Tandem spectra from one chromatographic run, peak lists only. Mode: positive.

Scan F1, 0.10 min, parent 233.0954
131.974	47
161.082	43
163.072	53
205.039	34
209.064	100
213.913	53
215.020	40
218.053	62
220.089	45

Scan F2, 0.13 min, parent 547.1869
166.909	6
197.005	8
233.079	16
246.979	6
335.133	6
337.107	100
337.142	22
338.109	14
386.810	8
409.219	7
456.876	7
490.179	12
502.577	10
503.130	11

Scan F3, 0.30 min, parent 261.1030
99.039	57
105.028	63
164.925	100
203.962	46
220.995	83
237.028	57

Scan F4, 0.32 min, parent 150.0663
105.030	100
106.034	15
109.999	16
122.070	21

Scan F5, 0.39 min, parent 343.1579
105.030	14
163.073	100
164.079	32
174.967	5
197.025	15
212.936	6
256.886	7
268.967	7
272.022	5
273.953	7
286.069	5
305.842	8
316.940	6
318.343	9

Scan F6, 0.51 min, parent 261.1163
154.931	54
199.990	80
201.051	66
207.959	100
236.978	46

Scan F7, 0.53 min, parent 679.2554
337.064	5
337.102	52
338.105	15
339.107	6
363.103	5
365.137	100
366.134	21
369.055	6
384.932	6
416.897	5
468.872	5
569.932	5
585.665	5
624.031	5

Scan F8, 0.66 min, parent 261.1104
164.919	7
197.011	7
214.118	5
216.027	7
218.861	11
225.935	7
227.155	9
261.111	100

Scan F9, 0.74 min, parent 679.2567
322.932	5
337.107	50
338.105	9
339.108	3
350.982	4
363.202	3
365.080	7
365.137	100
366.137	28
367.152	4
470.095	3
506.526	6
544.990	3
594.765	3

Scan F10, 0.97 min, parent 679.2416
261.108	5
337.106	54
338.111	20
340.111	5
365.136	100
366.019	5
366.133	39
416.915	9
504.489	6
513.944	5
571.346	9
573.997	6
605.956	5
649.998	6

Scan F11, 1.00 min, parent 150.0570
98.976	16
105.027	100
122.052	21
150.061	72

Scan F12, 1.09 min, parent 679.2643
286.303	4
337.107	36
338.108	8
341.124	5
350.922	5
365.135	100
366.136	14
366.175	5
366.936	4
412.941	4
446.902	4
535.784	9
562.859	4
572.674	5

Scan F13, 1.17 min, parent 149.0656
105.029	100

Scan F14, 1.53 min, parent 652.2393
337.106	100
338.109	20
339.111	12
449.947	2
516.997	2
522.991	2

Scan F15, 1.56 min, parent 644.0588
293.892	31
334.101	45
338.120	42
344.971	31
372.813	31
410.815	31
413.967	34
425.497	46
508.458	32
509.215	32
535.804	37
592.283	32
602.019	100
602.841	58

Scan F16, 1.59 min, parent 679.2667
337.106	32
338.109	19
339.114	7
350.836	6
365.135	100
366.139	15
367.159	4
462.093	5
485.061	4
538.782	4
605.487	4
622.023	4
641.503	9
650.030	5

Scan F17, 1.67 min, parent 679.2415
176.032	7
217.089	5
318.845	6
334.866	6
337.105	36
338.107	7
365.136	100
366.138	35
418.137	6
490.873	5
534.488	6
534.820	5
607.063	9
627.878	8

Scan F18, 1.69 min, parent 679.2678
289.997	5
306.873	6
337.102	52
337.178	4
339.083	5
365.075	5
365.134	100
366.140	20
366.178	4
394.096	5
440.002	7
442.933	5
502.737	4
580.847	6

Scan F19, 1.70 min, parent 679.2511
263.103	6
337.104	64
338.102	18
338.898	7
365.137	100
366.139	16
436.036	5
472.018	5
474.779	9
509.403	5
525.954	5
541.009	6
595.004	5
622.826	5

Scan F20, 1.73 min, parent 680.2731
322.930	10
330.126	6
337.110	29
338.108	7
339.128	8
365.138	100
366.144	35
395.948	7
403.894	8
444.911	10
453.046	6
555.990	7
625.883	8
644.025	7

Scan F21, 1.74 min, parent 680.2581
337.104	35
338.106	17
339.114	5
363.974	5
365.138	100
366.139	11
367.138	12
444.877	5
484.349	5
490.959	6
522.946	5
586.976	5
622.039	5
633.221	5

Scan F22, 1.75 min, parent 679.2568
335.852	7
337.103	57
338.113	11
346.073	7
365.134	100
366.137	17
366.165	15
367.136	8
462.865	7
471.993	10
494.079	9
501.364	7
535.949	7
578.812	8

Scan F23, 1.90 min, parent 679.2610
135.004	6
149.036	4
244.918	5
249.093	4
337.106	59
338.102	12
365.139	100
366.138	11
375.041	4
409.061	4
467.404	4
496.458	4
496.936	4
621.378	4

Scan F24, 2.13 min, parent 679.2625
337.104	92
338.114	13
349.227	6
362.927	6
365.134	100
366.133	18
417.437	7
455.426	7
488.863	7
554.550	8
585.081	7
614.070	7
618.838	7
645.075	7

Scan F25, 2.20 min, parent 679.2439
337.106	46
337.316	7
338.111	19
365.137	100
366.142	37
367.144	6
377.003	6
431.968	7
509.036	5
538.251	7
544.061	6
550.938	6
556.875	6
622.023	10

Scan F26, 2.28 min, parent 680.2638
337.104	44
338.104	10
364.034	4
365.135	100
366.141	17
367.144	7
405.018	4
467.023	4
468.978	4
475.528	4
543.639	4
622.032	6
653.544	4
678.278	5

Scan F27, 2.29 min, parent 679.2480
336.052	5
337.105	46
338.110	5
349.944	5
365.091	7
365.135	100
366.139	20
455.473	5
511.148	5
530.511	5
558.025	6
618.188	5
622.028	6
622.964	5

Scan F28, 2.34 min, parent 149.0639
105.006	23
105.031	100
130.006	23
141.088	27

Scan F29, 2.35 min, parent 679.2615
309.017	4
319.015	5
337.105	38
338.109	9
338.984	3
363.223	3
365.136	100
366.144	18
441.084	3
496.956	4
521.101	3
556.451	4
618.942	4
622.036	6

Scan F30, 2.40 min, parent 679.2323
311.951	4
337.105	46
338.107	20
365.138	100
365.192	5
366.141	41
440.851	4
461.980	5
470.030	8
492.460	10
545.021	5
546.512	6
613.609	4
628.766	6

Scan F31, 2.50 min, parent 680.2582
319.935	3
321.166	4
337.105	50
338.104	5
338.129	4
365.137	100
366.139	33
367.132	3
441.933	3
490.987	3
504.942	4
533.316	3
591.220	3
624.976	3

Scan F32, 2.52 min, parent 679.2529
117.015	4
337.107	28
339.097	2
365.135	100
366.144	11
367.138	2
414.463	3
497.092	3
512.792	2
545.995	4
558.900	2
605.023	2
653.034	2
657.865	2

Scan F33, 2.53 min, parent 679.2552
337.107	60
338.101	8
339.127	4
355.688	4
365.135	100
366.140	31
367.148	9
373.051	4
538.306	4
542.875	3
622.027	7
646.422	4
649.097	3
653.144	4

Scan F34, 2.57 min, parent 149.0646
79.017	24
105.029	100
108.983	35
128.018	35
130.005	32
135.032	32
137.022	35

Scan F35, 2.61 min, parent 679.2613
254.932	4
264.038	3
331.068	4
337.106	41
338.110	18
365.135	100
366.137	14
463.146	3
489.081	3
516.553	4
546.942	3
622.044	3
647.692	3
652.504	3

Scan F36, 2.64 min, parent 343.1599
105.027	36
149.056	6
163.074	100
164.076	16
175.034	6
194.936	6
201.023	9
214.106	11
229.148	6
239.963	4
243.053	9
309.956	11
313.077	9
341.265	21

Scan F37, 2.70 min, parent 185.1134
114.959	13
117.030	8
117.953	6
117.993	6
126.950	8
130.995	8
142.972	6
163.115	6
164.115	6
168.120	12
180.015	7
181.128	8
181.970	6
185.113	100

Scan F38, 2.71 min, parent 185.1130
116.044	4
125.982	4
151.007	6
151.046	8
153.961	10
157.971	6
158.988	8
159.973	8
163.110	26
172.965	7
180.015	5
181.118	7
185.113	100

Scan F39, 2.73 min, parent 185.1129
75.021	4
98.980	5
102.966	4
125.057	4
127.096	5
142.963	5
143.993	6
152.007	6
163.110	13
163.938	5
170.066	6
181.125	5
181.146	7
185.115	100

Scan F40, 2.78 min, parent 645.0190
293.946	61
298.036	48
334.104	39
337.103	100
365.151	41
394.474	44
440.080	46
463.013	41
480.422	52
504.929	54
568.899	64
571.010	41
602.017	56
645.017	64

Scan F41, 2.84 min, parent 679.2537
167.014	3
299.071	3
323.956	3
337.105	36
338.113	10
339.118	7
365.136	100
366.136	23
367.140	4
403.033	3
532.947	3
560.845	3
568.972	3
632.038	3

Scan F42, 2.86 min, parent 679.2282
167.101	5
233.192	7
336.107	5
337.105	68
338.073	6
338.105	8
365.134	100
366.138	33
369.139	5
399.044	5
450.058	7
475.859	5
516.495	6
540.920	5

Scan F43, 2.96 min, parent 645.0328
205.121	21
287.945	26
334.096	27
335.100	37
337.104	100
421.950	19
444.927	20
498.959	21
500.970	24
510.493	24
516.070	23
545.277	26
555.830	20
568.063	19

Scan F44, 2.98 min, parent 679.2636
281.030	3
298.957	4
319.864	3
324.985	3
337.103	40
338.105	15
339.112	3
363.850	3
365.136	100
366.140	17
395.983	3
446.941	3
490.497	3
565.491	3

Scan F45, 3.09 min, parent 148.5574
95.030	33
105.028	100
106.033	36
136.017	26

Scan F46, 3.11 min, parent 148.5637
105.028	100
120.020	30

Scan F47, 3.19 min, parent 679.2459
243.096	5
287.024	3
313.076	4
313.120	3
337.107	48
338.102	8
365.137	100
366.140	25
367.143	3
373.066	5
387.058	4
442.923	4
579.056	4
639.058	3

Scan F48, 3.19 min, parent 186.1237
79.015	5
80.019	8
93.031	17
97.033	6
107.043	7
121.066	9
127.080	7
127.098	10
146.954	5
161.968	6
163.113	100
164.113	9
165.110	6
181.123	36

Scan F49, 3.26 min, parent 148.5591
105.013	44
105.032	100
112.069	31
122.015	33
131.923	28

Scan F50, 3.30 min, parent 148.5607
105.034	100
121.999	25
130.999	23
131.962	42
132.104	30

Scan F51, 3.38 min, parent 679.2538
237.085	7
243.102	7
337.103	73
338.110	26
339.106	10
360.989	5
365.135	100
366.139	44
366.232	6
437.762	5
537.929	6
566.032	6
588.944	5
589.002	5

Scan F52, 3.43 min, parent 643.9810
163.075	44
206.194	56
275.704	49
313.075	41
334.079	39
384.978	49
433.964	42
444.054	47
489.841	42
496.944	49
600.941	47
602.031	51
641.000	100
641.991	42

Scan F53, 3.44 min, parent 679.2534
143.043	4
268.957	4
310.071	3
318.868	3
337.104	53
338.107	21
365.139	100
366.135	16
397.085	4
493.917	4
516.656	3
608.721	4
613.925	3
672.616	5

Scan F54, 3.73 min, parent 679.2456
275.063	3
337.107	28
338.106	11
339.112	4
365.134	100
366.139	8
377.964	4
383.077	3
432.953	3
467.569	4
506.991	3
512.717	3
584.989	3
650.995	3

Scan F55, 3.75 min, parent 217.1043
105.030	33
146.998	13
149.010	13
165.008	6
174.948	8
179.007	11
189.041	8
190.983	7
197.011	6
206.123	9
213.969	8
217.102	100

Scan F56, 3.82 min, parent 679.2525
199.152	6
337.106	73
338.108	24
347.032	5
365.081	5
365.134	100
366.135	25
407.052	7
431.219	5
440.951	5
481.972	5
593.536	5
627.598	5
677.590	7

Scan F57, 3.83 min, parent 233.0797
105.028	12
113.952	8
177.086	5
178.998	6
192.986	7
197.006	5
208.945	5
223.041	7
227.946	6
233.077	100

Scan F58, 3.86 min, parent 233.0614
115.043	40
143.080	45
154.987	33
167.950	37
176.026	31
210.062	42
215.026	25
218.069	100
219.025	46
222.025	43

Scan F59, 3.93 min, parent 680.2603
337.106	54
337.193	5
338.108	12
345.911	3
365.132	100
366.142	19
415.101	4
429.011	3
498.056	4
516.013	3
585.975	4
589.143	7
627.721	3
636.984	3

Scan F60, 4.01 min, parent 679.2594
263.968	6
311.251	4
317.145	5
333.969	4
337.107	52
338.115	14
345.048	5
365.139	100
366.136	28
367.132	5
545.019	5
567.020	5
595.026	5
639.416	6

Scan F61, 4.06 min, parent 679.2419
251.076	6
325.088	5
326.924	5
337.102	50
338.118	14
365.137	100
366.141	37
441.473	5
451.059	5
538.431	6
615.242	5
617.076	6
631.459	6
633.022	5

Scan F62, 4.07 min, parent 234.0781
120.980	52
163.034	94
170.974	100
173.006	55
204.993	58
207.021	61
212.016	55
215.103	71

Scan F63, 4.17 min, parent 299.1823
105.025	4
141.081	3
175.139	5
183.088	4
234.234	3
236.934	3
253.175	9
253.979	4
256.094	5
256.188	4
266.191	6
297.148	4
299.182	100

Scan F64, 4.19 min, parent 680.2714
233.088	5
260.977	4
337.104	69
338.103	9
339.117	5
343.043	4
365.137	100
366.136	23
366.784	4
385.024	4
546.750	5
565.313	5
602.009	5
615.248	5

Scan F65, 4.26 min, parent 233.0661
140.919	35
160.987	61
168.939	45
177.030	65
179.005	39
195.017	47
196.986	47
197.016	39
209.063	100
214.768	37
214.997	67
223.078	53

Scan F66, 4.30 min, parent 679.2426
115.959	3
155.000	4
337.106	43
338.109	8
364.165	5
365.091	6
365.136	100
366.137	34
393.194	4
469.366	4
497.004	4
501.077	4
613.106	4
634.541	5

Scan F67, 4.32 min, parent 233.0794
105.030	28
130.996	5
138.023	7
160.988	10
167.900	5
186.932	12
206.071	8
209.053	12
215.020	6
215.076	12
218.067	7
233.078	100

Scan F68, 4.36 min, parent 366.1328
163.106	64
174.917	56
176.976	87
243.095	82
253.048	85
261.083	69
264.997	49
289.031	51
335.104	62
339.856	41
341.237	46
342.087	100
357.224	51

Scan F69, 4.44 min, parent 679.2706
163.145	4
174.010	3
175.087	4
227.088	4
337.104	44
338.106	10
365.137	100
366.132	4
367.151	5
368.150	4
474.026	3
485.591	4
578.909	4
600.636	3

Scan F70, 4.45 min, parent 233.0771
163.975	5
179.096	5
197.006	6
201.067	8
204.085	7
218.075	9
221.151	8
233.079	100

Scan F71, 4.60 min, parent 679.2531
97.058	6
262.050	5
331.165	8
333.060	6
337.105	68
338.105	19
365.080	5
365.136	100
366.146	17
368.150	6
373.074	5
391.062	5
620.112	8
677.092	7

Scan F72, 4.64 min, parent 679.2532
221.224	4
228.971	3
272.057	4
337.105	46
338.115	10
365.135	100
366.138	19
366.202	4
366.345	5
367.149	5
449.058	4
495.974	4
518.703	4
617.976	5

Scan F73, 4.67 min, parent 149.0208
105.028	100

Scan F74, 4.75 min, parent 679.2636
337.103	67
338.100	8
339.106	4
358.949	4
365.085	5
365.137	100
366.141	24
367.341	3
372.146	4
373.073	3
388.183	4
416.249	3
421.126	4
636.985	3

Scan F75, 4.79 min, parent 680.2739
249.115	4
290.900	3
317.134	4
337.103	32
338.115	11
353.033	3
365.137	100
366.132	14
367.104	3
368.161	3
598.977	3
657.357	4
674.804	4
675.087	4

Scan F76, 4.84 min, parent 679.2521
201.108	3
336.997	3
337.106	58
338.109	11
340.094	3
365.136	100
366.140	33
367.179	4
404.912	4
442.013	3
449.471	4
565.459	3
636.047	6
640.568	4

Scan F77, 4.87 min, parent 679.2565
302.935	3
323.239	3
330.118	3
337.105	27
337.202	4
338.105	12
364.809	3
365.135	100
366.141	27
367.147	6
371.048	4
434.301	3
449.156	4
591.849	3

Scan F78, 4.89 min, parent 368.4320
101.056	6
209.095	5
244.102	5
252.124	6
260.873	6
298.001	7
314.912	6
321.107	7
334.160	7
342.834	5
364.949	5
365.146	11
366.139	100
366.405	13

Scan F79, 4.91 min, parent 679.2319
149.056	4
163.192	5
235.794	4
314.940	4
337.105	44
338.109	7
339.145	5
365.136	100
366.141	21
367.142	5
405.695	4
600.728	4
617.065	4
637.313	4

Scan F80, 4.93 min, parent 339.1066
337.105	100

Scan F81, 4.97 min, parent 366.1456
128.949	27
177.999	34
231.103	27
237.106	27
243.098	100
347.255	42
361.693	27
364.021	32

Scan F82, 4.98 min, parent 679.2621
144.954	3
164.077	2
337.106	37
338.066	2
338.124	4
344.975	3
365.135	100
366.141	16
482.983	3
485.196	3
504.331	3
614.801	2
644.033	4
677.560	3

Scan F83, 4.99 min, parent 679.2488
173.007	3
280.199	3
337.104	73
338.110	11
340.115	4
364.110	4
365.135	100
366.141	34
367.147	8
368.142	3
385.146	3
417.793	3
591.322	4
677.487	3

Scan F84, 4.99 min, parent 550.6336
183.032	34
207.137	36
211.170	31
212.909	30
232.946	34
337.105	100
338.113	57
417.093	38
446.283	34
468.994	39
487.181	34
492.951	33

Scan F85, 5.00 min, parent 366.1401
105.033	7
177.089	7
223.126	5
227.090	5
243.102	7
261.107	9
307.182	5
317.138	6
324.337	9
366.137	100

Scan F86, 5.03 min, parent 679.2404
107.963	3
123.072	3
126.133	3
275.151	3
337.105	57
338.109	12
353.200	3
365.135	100
365.245	3
366.100	4
366.138	28
447.158	3
462.887	3
677.492	3

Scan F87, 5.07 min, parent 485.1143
164.918	13
167.018	6
177.111	5
225.059	5
315.079	9
337.097	9
394.762	6
419.236	6
424.035	8
428.085	8
429.196	7
462.198	6
466.299	7
485.116	100

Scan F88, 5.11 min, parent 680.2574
158.976	2
329.154	2
337.106	41
338.105	10
365.137	100
365.825	3
366.143	9
367.144	2
419.183	3
463.319	4
496.276	2
613.926	2
653.368	3

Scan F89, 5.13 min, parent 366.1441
146.054	44
229.072	30
243.099	100
298.999	28
303.143	39
364.136	32
364.238	33

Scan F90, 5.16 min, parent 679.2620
142.937	2
237.101	3
312.962	3
337.060	4
337.105	49
338.111	18
339.107	6
365.138	100
366.143	30
367.141	5
445.694	2
660.501	2
677.375	3
679.265	3

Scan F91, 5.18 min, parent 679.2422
203.176	3
286.826	3
337.103	49
338.109	9
365.137	100
366.138	23
367.143	4
367.214	3
371.155	2
383.153	4
473.128	2
560.841	3
635.755	4
676.465	3

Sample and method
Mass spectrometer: maXis
Run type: blank
Study: DrugMetabolism
Keywords: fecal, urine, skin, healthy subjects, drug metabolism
